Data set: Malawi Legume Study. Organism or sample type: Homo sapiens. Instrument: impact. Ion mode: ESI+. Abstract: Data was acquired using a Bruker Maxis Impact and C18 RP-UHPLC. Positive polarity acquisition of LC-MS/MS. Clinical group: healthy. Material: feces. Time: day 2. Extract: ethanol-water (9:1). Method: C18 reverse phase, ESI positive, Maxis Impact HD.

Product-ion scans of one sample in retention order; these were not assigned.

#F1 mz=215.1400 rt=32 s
strong (>30%): 116.0700 215.1381
medium (5-30%): 117.0683 194.0758
weak (<5%): 112.0855 114.0522 120.0829 131.0472 150.0117 182.0973

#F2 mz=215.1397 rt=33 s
strong (>30%): 116.0709 215.1417
medium (5-30%): 84.0628 84.0797 99.0687 111.0582 113.9587 137.0597 170.0568 170.0859 187.0251 193.0047 203.0449 205.0193

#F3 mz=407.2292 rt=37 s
strong (>30%): 213.1249 310.1742 407.2274
medium (5-30%): 117.0701 126.0553 167.1143 197.0804 204.0013 208.1553 232.0819 291.1084 319.2034 325.0092 337.0094

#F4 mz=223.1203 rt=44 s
strong (>30%): 176.1078
medium (5-30%): 119.0722 158.0973 177.1100
weak (<5%): 120.0841 131.0853 143.0721

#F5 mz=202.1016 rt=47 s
strong (>30%): 202.0997
medium (5-30%): 109.0788 112.0904 113.0586 124.0882 130.9983 149.0221 156.1120 160.0768 178.9652 179.1148 184.0911
weak (<5%): 119.0185 136.0861

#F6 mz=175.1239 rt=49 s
strong (>30%): 175.1221
medium (5-30%): 84.0671 87.0366 104.0119 127.0390 132.1026 137.0125 146.0916 147.1107 148.1134 150.0469 163.0869 165.0123 165.0669

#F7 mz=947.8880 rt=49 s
strong (>30%): 204.0868
medium (5-30%): 138.0521 138.0765 144.0645 168.0658 186.0811 206.0979 246.1582 418.2075 420.9846 529.1989 534.9255 730.1913 800.0427

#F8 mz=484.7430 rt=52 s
strong (>30%): 405.7134
medium (5-30%): 131.0774 173.0922 187.1098 227.1119 269.0207 316.0000 337.0981 340.0562 354.2677 393.0990 406.2148 415.4945 475.7474

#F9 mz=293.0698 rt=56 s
strong (>30%): 138.0271 202.0394
medium (5-30%): 110.9834 111.0140 121.0659 179.0452 183.0649 192.1298 193.0240 211.0417 221.0102 249.1279 257.0357 275.0447

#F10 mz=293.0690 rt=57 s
strong (>30%): 129.0205 138.0235 202.0423 211.0322
medium (5-30%): 119.0522 166.0822 179.0358 180.0428 193.0208 193.0378 243.0453 257.0057 257.0362 276.1364

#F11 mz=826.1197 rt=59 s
strong (>30%): 205.0973 622.0298
medium (5-30%): 146.0562 188.0699 189.0749 475.9942 540.0156 623.0276 624.0317
weak (<5%): 159.0927 206.1064 227.0776 247.9337 413.9848

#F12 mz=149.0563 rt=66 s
strong (>30%): 84.0435 88.0124 97.9972 99.0063 105.0335 123.0091 126.0737 145.9547
medium (5-30%): 126.0460

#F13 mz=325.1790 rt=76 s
strong (>30%): 325.1760
medium (5-30%): 81.0718 84.0810 86.1008 137.0602 153.0527 156.0820 239.0343 262.1399 267.1938 276.1393 318.1319 321.8556 323.1827

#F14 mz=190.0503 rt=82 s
strong (>30%): 162.0546 190.0488
medium (5-30%): 100.9920 116.0469 125.0370 136.0633 139.9819 144.0427 149.9560 163.0607 165.9448 166.0324 167.9770

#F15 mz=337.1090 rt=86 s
strong (>30%): 337.1051
medium (5-30%): 278.0602 322.1430
weak (<5%): 146.0588 189.0085 229.9963 245.0302 247.0016 254.0465 257.0277 295.9617 315.0424 317.0404 328.6869

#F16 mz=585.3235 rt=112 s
strong (>30%): 217.1191 314.1747 585.3192
medium (5-30%): 126.0612 138.0496 143.1190 144.1227 171.1093 218.1226 286.0127 289.7422 315.1740 337.1029 415.2201

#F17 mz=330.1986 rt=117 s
strong (>30%): 86.0977 156.0740 183.1490 211.1461 274.1592 330.1991
medium (5-30%): 120.0785 130.9257 140.0619 167.1579 195.1130 215.1379 225.1306 275.2414

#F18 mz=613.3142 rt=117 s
strong (>30%): 129.1028 173.0914 416.2227 613.3168
medium (5-30%): 154.0706 157.0959 227.1058 242.1150 299.1389 327.1664 341.1873 398.1945 518.0183 535.2776

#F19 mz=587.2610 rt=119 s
strong (>30%): 126.0572 144.0662 186.0764 204.0887 366.1361
medium (5-30%): 75.0426 138.0531 168.0721 231.0985 244.1358 344.1874 459.2200 460.2439 585.3209

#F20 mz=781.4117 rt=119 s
strong (>30%): 187.1081 781.4189
medium (5-30%): 171.1150 188.1090 204.0921 229.1164 258.1524 278.1416 355.1966 366.1417 367.1977 463.0382 553.3047 595.3104

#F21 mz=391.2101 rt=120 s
strong (>30%): 187.1092 199.1064
medium (5-30%): 116.0733 169.0995 171.1148 181.1002 188.0851 188.1148 201.1244 229.1204 256.1281 355.2046 367.2026 368.1992

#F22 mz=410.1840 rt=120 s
strong (>30%): 410.1865
medium (5-30%): 116.0705 197.1252 213.1207 230.1353 239.0805 239.1098 274.1122 283.1182 375.1697 379.1317 390.1295 393.2158 407.1286

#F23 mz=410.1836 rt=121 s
strong (>30%): 410.1845
medium (5-30%): 191.0198 243.0705 251.0921 274.1097 296.1272 316.1256 374.6672 375.1634 388.1856 388.6890
weak (<5%): 177.0562 270.0022 394.1520

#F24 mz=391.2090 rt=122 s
strong (>30%): 187.1082 229.1182
medium (5-30%): 128.0726 169.0913 171.1124 188.1128 199.1101 200.1109 201.1216 277.1480 339.2012 355.2120 367.1950 368.2041

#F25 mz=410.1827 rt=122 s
strong (>30%): 410.1859
medium (5-30%): 128.0608 272.1138 274.0938 274.1155 296.1261 308.0945 316.1174 341.2258 352.6555 361.1750 385.1759 388.9019 403.1880

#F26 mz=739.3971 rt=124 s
strong (>30%): 371.1989 739.3983
medium (5-30%): 133.0529 168.0677 186.0776 197.1290 204.0886 217.1263 233.1670 252.1364 274.1432 318.1765 596.3117 613.0814

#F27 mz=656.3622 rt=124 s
strong (>30%): 385.2076 656.3586
medium (5-30%): 143.1189 171.1139 191.1042 199.1051 204.0879 288.1578 386.2126 486.2516 487.2683
weak (<5%): 201.1196 252.1316 254.1483

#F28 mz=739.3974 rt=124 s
strong (>30%): 371.1911 739.4005
medium (5-30%): 85.0278 204.0831 229.1361 252.1304 274.1356 278.0693 341.2081 372.2144 401.2823 596.3090 611.3461 674.1187

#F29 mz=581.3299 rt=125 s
strong (>30%): 213.1249 581.3234
medium (5-30%): 141.1027 168.0653 169.0987 214.1272 217.1187 252.1351 266.1482 337.1028 369.2206 409.2348 466.2646 579.7946

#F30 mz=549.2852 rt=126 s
strong (>30%): 189.0894 201.1231 242.1143 419.7240 420.2242 549.2798
medium (5-30%): 75.0445 197.1274 213.0815 213.1260 217.1167 240.1246 241.1266 540.7840

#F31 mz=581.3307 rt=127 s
strong (>30%): 581.3300
medium (5-30%): 141.1005 169.0999 204.0845 213.1223 252.1377 266.1489 298.1726 337.1064 365.2234 414.2436 466.2704 510.2912 578.2533

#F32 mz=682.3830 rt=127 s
strong (>30%): 314.1707 682.3782
medium (5-30%): 85.0245 124.0425 186.0784 204.0840 217.0461 217.1212 315.1708 316.1757 355.2324 412.3639 532.4457 676.1865

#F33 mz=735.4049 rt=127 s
strong (>30%): 204.0849 371.1902 735.4054
medium (5-30%): 126.0555 169.0983 169.1306 177.0822 195.1157 266.1519 267.1473 294.1863 337.2310 372.1923 664.3637

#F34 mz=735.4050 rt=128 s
strong (>30%): 371.1938 735.4030
medium (5-30%): 169.0992 177.0885 195.1151 204.0849 266.1522 274.1399 294.1799 337.2221 372.1969
weak (<5%): 141.1046 199.1083 366.2288

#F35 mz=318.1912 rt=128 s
strong (>30%): 318.1873
medium (5-30%): 83.0833 86.0945 93.0704 129.1040 136.0869 139.0727 157.0851 158.0856 175.0968 181.0971 213.1119 234.1218 274.2987

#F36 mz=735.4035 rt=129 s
strong (>30%): 371.1936 735.4028
medium (5-30%): 141.1021 169.0978 266.1519 274.1387 372.1964 664.3612
weak (<5%): 177.0870 195.1128 266.1897 275.1447 365.2196 366.2225

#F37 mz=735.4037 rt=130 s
strong (>30%): 371.1933 735.4031
medium (5-30%): 141.1031 169.0985 177.0882 195.1138 266.1496 267.1541 274.1391 337.2181 365.2164 372.1969 462.2716 664.3720

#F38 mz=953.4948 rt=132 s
strong (>30%): 187.1119 355.2013 553.2987 953.4990
medium (5-30%): 186.0730 204.0882 229.1165 254.1478 356.1971 367.2004 421.9655 496.2402 535.2725 767.4008

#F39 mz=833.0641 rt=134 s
strong (>30%): 293.0149
medium (5-30%): 294.0173 295.0103 311.0242 563.0393
weak (<5%): 564.0385

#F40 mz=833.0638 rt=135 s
strong (>30%): 293.0145
medium (5-30%): 294.0163 295.0149 563.0383
weak (<5%): 271.0343 311.0229 564.0388

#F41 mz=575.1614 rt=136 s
strong (>30%): 293.0128
medium (5-30%): 144.0729 169.0959 195.1171 213.1262 266.1511 273.9257 305.1365 306.1458 309.2166 365.1159 409.2559 439.6707 573.2499

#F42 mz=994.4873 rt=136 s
strong (>30%): 294.1793 314.1726 371.1911 994.4871
medium (5-30%): 195.1148 204.0895 212.1378 213.1250 217.1149 372.1958 607.3463 608.3470 664.3653 681.3220

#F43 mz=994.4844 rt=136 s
strong (>30%): 217.1185 294.1790 314.1716 371.1947 681.3257 994.4840
medium (5-30%): 195.1136 204.0868 212.1441 242.0779 372.1917 607.3495 630.2717 664.3514

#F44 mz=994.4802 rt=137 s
strong (>30%): 294.1837 314.1690 607.3466 994.4883
medium (5-30%): 204.0879 212.1379 217.1206 266.1867 299.0965 315.1727 371.1910 372.1992 664.3607 681.3348

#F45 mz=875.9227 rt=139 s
strong (>30%): 186.0772 204.0870
medium (5-30%): 126.0531 138.0536 144.0686 157.0953 212.1462 274.1454 375.0347 387.1972 495.2993 682.3635 704.7328 875.9249

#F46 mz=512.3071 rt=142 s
strong (>30%): 171.1138 298.1747 397.2425 512.3120
medium (5-30%): 156.0913 171.1530 172.1175 199.1085 199.1450 200.1151 339.1119 369.2516 398.2442 472.7732

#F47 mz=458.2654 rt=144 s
strong (>30%): 458.2631
medium (5-30%): 206.1176 221.1277 222.1107 293.1906 441.2357
weak (<5%): 123.0443 205.1311 236.1243 277.1947 292.2066 310.2086 438.2366 456.2589

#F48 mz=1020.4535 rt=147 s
strong (>30%): 213.1264 1020.4571
medium (5-30%): 155.0805 214.1243 271.1482 273.1349 301.1343 366.1522 371.1959 402.1693 403.1808 653.3184 874.4014 876.3992

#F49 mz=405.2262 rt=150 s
strong (>30%): 199.1039 215.1387 229.1167 367.1992
medium (5-30%): 141.1044 169.0942 171.1135 181.0943 201.1259 209.0939 215.0990 216.1454 283.0508 339.2083

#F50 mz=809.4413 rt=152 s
strong (>30%): 215.1404 367.1976 383.2319 809.4470
medium (5-30%): 138.0570 169.0958 199.1091 216.1416 229.1191 286.1595 371.1924 384.2330 581.3306 595.3096

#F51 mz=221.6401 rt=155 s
strong (>30%): 107.0487 206.1173
medium (5-30%): 100.0753 108.0546 147.0456
weak (<5%): 121.0622 149.0590 150.0690 184.1026

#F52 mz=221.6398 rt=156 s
strong (>30%): 107.0498 206.1177
medium (5-30%): 121.0668 139.1085 210.0753
weak (<5%): 108.0430 154.9399 162.9849 170.0462 173.0482 200.0007 204.0571 207.1211 208.1221

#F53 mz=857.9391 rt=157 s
strong (>30%): 371.1931
medium (5-30%): 110.0786 167.1348 177.0901 195.1144 274.1387 294.1857 353.1857 365.2100 372.1958 558.2472 655.3172 664.3644 683.3093

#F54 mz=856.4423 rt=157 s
strong (>30%): 371.1921
medium (5-30%): 204.0870 256.1365 274.1429 293.1632 294.1796 296.1676 314.1755 365.2196 372.1962 373.1913 656.3137 664.3715 683.2996

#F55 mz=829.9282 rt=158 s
strong (>30%): 217.1175 314.1708
medium (5-30%): 144.0656 195.1129 213.1247 253.1096 270.1164 274.0973 315.1751 318.1636 377.2231 680.7662 683.3060 729.1731

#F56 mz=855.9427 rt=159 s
strong (>30%): 274.1421 371.1906
medium (5-30%): 126.0536 169.0941 169.1374 195.1083 275.1437 314.1723 365.2153 366.2262 372.1978 655.3033 664.3649 665.3507

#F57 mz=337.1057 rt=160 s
strong (>30%): 337.1045
medium (5-30%): 124.9923 132.1025 176.0332 221.0419 253.0415 289.0884 303.0454 327.0594
weak (<5%): 208.0900 251.1217 276.7981 292.1826 324.1021

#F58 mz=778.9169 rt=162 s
strong (>30%): 213.1249 217.1196 683.2971
medium (5-30%): 116.0729 266.1527 294.1856 365.2221 440.0530 510.2924 655.3012 671.3464 721.3815 721.8781 722.3738

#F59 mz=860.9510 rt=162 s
strong (>30%): 274.1396 371.1946
medium (5-30%): 204.0925 234.0779 238.1137 241.0748 314.1684 365.2184 372.1677 372.1992 476.3303 559.9429 612.2950 664.3726

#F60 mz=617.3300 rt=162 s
strong (>30%): 617.3294
medium (5-30%): 86.0956 116.0699 245.9353 246.9200 269.9359 274.9341 291.9447 385.1898 413.9796 475.9940 502.2674 540.0072 558.0116

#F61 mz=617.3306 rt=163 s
strong (>30%): 289.9469 385.1922 477.9877 540.0008 617.3279
medium (5-30%): 175.0866 243.9417 245.9356 247.9312 248.9195 299.1414 316.1627 331.9577 393.9764

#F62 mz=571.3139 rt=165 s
strong (>30%): 206.1161 569.3176 571.3141
medium (5-30%): 78.9906 136.0778 147.0420 242.0878 360.2307 371.1530 371.1995 405.2514 406.2631 442.2719 569.2360

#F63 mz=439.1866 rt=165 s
strong (>30%): 147.0453 201.0569 204.1014 206.1190 256.0620 277.1916 292.2043 323.0903 439.1912
medium (5-30%): 148.0508 207.1241 294.2161 369.1831 422.1631

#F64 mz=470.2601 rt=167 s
strong (>30%): 177.0544 339.1665 470.2661
medium (5-30%): 101.0697 147.0423 183.1134 204.0953 211.1089 242.1567 243.1318 260.1589 311.1690 340.1776 468.2405

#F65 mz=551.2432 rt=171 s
strong (>30%): 551.2432
medium (5-30%): 116.0705 121.9907 203.1169 258.2872 263.0736 263.2132 336.3427 340.0963 352.2058 372.0087 492.3890 507.5834 549.2629

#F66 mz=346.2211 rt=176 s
strong (>30%): 346.2210
medium (5-30%): 85.1038 115.1121 161.0842 181.0025 183.1091 183.2160 203.1277 243.9610 261.2423 263.0905 264.8683 314.9766 331.1817

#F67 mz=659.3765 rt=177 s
strong (>30%): 169.1341 197.1305 544.3173 545.3198 659.3795
medium (5-30%): 213.1181 296.2009 411.2662 445.2473 446.2477 482.1712 528.5905 579.6026 657.3094

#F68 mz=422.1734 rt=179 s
strong (>30%): 180.1022 301.1577
medium (5-30%): 84.0444 122.0803 146.0577 183.0488 199.0022 298.0902 308.1769 329.1361 331.2072 388.9349 405.6581 422.1687

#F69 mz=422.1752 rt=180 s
strong (>30%): 180.1032 301.1532
medium (5-30%): 122.0434 213.1257 227.1037 237.0671 240.1385 246.1563 250.1061 299.1064 302.1634 302.6774 303.1521 303.1803

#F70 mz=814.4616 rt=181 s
strong (>30%): 754.4368 814.4600
medium (5-30%): 144.0696 164.9116 255.2129 331.2075 489.3452 535.2415 592.3845 606.1381 634.4158 751.6381 755.4327 756.4495

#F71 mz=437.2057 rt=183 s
strong (>30%): 437.2017
medium (5-30%): 110.0744 153.0380 162.9180 208.1217 215.1497 253.0833 255.1097 261.1717 263.0949 300.1098 302.2938 336.9409 414.1488

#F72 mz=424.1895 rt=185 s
strong (>30%): 180.1040 301.1526 303.1754
medium (5-30%): 136.1115 170.0626 181.0976 211.1247 219.0835 302.1673 302.3070 304.1703 314.2106 404.1828 422.2056

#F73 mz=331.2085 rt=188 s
strong (>30%): 331.2086
medium (5-30%): 149.0609 189.1322 241.0960 301.1177 329.1910
weak (<5%): 121.1042 128.0648 130.0627 189.0320 247.0939 270.1402 283.0123 309.1168

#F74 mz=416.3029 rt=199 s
strong (>30%): 416.3014
medium (5-30%): 121.0988 180.0085 182.0494 201.0280 235.1599 242.0531 273.0632 287.2347 291.9356 315.0710 321.2064 334.1087 414.2940

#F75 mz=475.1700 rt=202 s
strong (>30%): 299.1374
medium (5-30%): 169.1109 170.0935 181.0822 197.1178 211.1233 259.1956 271.1490 284.0840 300.1488 362.2019 363.2603 415.1238 475.1698

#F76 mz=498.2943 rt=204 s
strong (>30%): 101.0725 339.1648 340.1744 498.2904
medium (5-30%): 160.1346 180.0982 183.1101 197.1340 271.1637 272.1684 288.1964 301.1321 303.1726 462.2709

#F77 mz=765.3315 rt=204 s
strong (>30%): 519.1986 520.2106 765.3411
medium (5-30%): 132.0699 197.0368 225.1421 231.1713 253.1366 299.1414 335.1921 386.1943 506.0761 521.2005 693.7697

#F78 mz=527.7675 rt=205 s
strong (>30%): 527.7680
medium (5-30%): 120.0790 140.9678 153.0995 168.0065 171.1205 207.0019 327.0890 336.9187 495.9334 497.7207 512.9167 518.1534 525.2911

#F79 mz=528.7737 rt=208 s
strong (>30%): 528.7723
medium (5-30%): 457.2069
weak (<5%): 115.0481 119.0112 129.1031 163.0530 185.1319 337.2418 389.1989 412.2760 494.5740 500.1910 510.2906 520.2668

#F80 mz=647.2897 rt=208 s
strong (>30%): 109.1001 145.0479 424.0958 441.0909 497.0830 498.0848 558.1041 644.0236
medium (5-30%): 229.1924 381.0746 423.0830 490.2423 494.7287 523.1310

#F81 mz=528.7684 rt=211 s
strong (>30%): 528.7734
medium (5-30%): 129.0688 147.1177 161.1335 173.1301 253.1962 255.2092 277.0645 315.2350 317.2294 416.3563 441.2549 478.2705 527.2501

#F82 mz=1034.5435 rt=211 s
strong (>30%): 1034.5585
medium (5-30%): 255.2153 363.1516 387.8519 416.3469 428.9729 435.2768 517.2667 518.1339 691.7939 699.1888 735.2377 850.6192 1031.2532

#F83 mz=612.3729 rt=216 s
strong (>30%): 382.3121 612.3646
medium (5-30%): 147.1163 216.9908 251.1798 381.2121 383.3072 400.3287 401.3349 418.3339 436.3511 447.2675 490.1674 490.2354

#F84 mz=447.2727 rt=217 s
strong (>30%): 447.2719
medium (5-30%): 180.1027 227.1440 293.2224 358.1810 367.7723 369.7216 414.2938 430.2996
weak (<5%): 143.1089 158.0809 227.1794 377.2818 434.9302

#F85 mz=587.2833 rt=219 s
strong (>30%): 343.1669
medium (5-30%): 344.1691 587.2880
weak (<5%): 164.0721 211.1239 464.2180 465.2241 466.2317

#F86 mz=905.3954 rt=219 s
strong (>30%): 905.3969
medium (5-30%): 250.1489 264.0158 289.1505 299.1459 343.1734 369.1391 418.1068 449.1473 522.4722 541.2665 591.2610 597.2231 703.7475

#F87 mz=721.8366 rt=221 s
strong (>30%): 162.0558 208.0616 334.0926 352.0992
medium (5-30%): 141.0206 163.0577 187.1479 190.0554 204.0891 423.3587 424.3538 441.1060 441.3736 448.1219

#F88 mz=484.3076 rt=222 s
strong (>30%): 484.3080
medium (5-30%): 136.1305 159.1138 177.9985 188.1461 207.0497 218.0533 271.1539 324.3490 340.0805 359.1669 360.1678 412.3464 481.2262

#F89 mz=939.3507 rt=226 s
strong (>30%): 299.1397
medium (5-30%): 212.1303 240.1322 285.1220 300.1395 301.1216 461.1915 462.1979 475.1774 477.1711 490.9460 601.2739 602.2638 777.3042

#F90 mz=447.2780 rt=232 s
strong (>30%): 95.0859 109.1049 139.0116 169.0773 181.1000 216.9980 238.1395 254.1973 265.1463 293.2301 294.1379 343.1832 356.2759 423.2122

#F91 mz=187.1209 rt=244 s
strong (>30%): 187.1246
medium (5-30%): 135.0074 141.1275 143.0258 144.9898 146.0614 168.0626 171.9738 176.0505 177.0890
weak (<5%): 93.0527 120.0778 155.0290 181.0795
